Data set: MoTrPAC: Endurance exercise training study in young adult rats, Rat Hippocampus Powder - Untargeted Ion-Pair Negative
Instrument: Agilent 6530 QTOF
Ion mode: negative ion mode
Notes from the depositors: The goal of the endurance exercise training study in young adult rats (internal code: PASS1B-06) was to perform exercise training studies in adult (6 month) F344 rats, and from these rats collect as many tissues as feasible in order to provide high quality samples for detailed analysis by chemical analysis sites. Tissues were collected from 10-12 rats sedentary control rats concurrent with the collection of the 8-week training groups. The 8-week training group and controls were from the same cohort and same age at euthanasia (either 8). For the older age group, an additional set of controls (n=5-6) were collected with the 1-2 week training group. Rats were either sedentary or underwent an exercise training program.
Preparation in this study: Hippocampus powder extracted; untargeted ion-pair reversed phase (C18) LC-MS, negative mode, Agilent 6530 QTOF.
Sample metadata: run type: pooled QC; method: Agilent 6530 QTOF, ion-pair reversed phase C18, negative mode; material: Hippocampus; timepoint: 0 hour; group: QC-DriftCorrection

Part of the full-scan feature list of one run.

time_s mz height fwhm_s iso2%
800 674.040 1.4e3 14 -
800 728.046 1.3e3 16 -
800 838.054 1.2e3 19 -
800 758.050 1.2e3 5 -
800 935.054 1.1e3 13 -
800 929.056 1.1e3 16 -
800 463.011 1.1e3 19 -
801 735.041 2.6e3 48 -
801 629.033 2.5e3 38 -
801 587.019 2.4e3 17 -
801 749.039 2.1e3 5 -
801 599.027 2.0e3 25 -
801 621.029 1.9e3 29 -
801 283.264 1.8e3 54 -
801 849.053 1.8e3 26 -
801 831.042 1.7e3 15 -
801 708.038 1.7e3 11 -
801 658.035 1.5e3 17 -
801 563.026 1.5e3 16 -
801 644.023 1.3e3 14 -
801 840.056 1.2e3 5 -
801 897.046 1.2e3 10 -
801 798.054 1.2e3 6 -
801 495.005 1.0e3 8 -
802 653.038 2.5e3 17 -
802 805.044 2.4e3 21 -
802 687.035 2.3e3 23 -
802 657.035 2.2e3 25 -
802 689.037 1.9e3 36 -
802 635.026 1.8e3 41 -
802 821.037 1.8e3 5 -
802 579.025 1.6e3 39 -
802 724.039 1.4e3 7 -
802 859.051 1.4e3 11 -
802 885.048 1.4e3 11 -
802 624.040 1.1e3 6 -
802 780.053 1.1e3 7 -
802 931.059 1.1e3 19 -
802 941.042 1.1e3 9 -
803 619.025 2.6e3 36 -
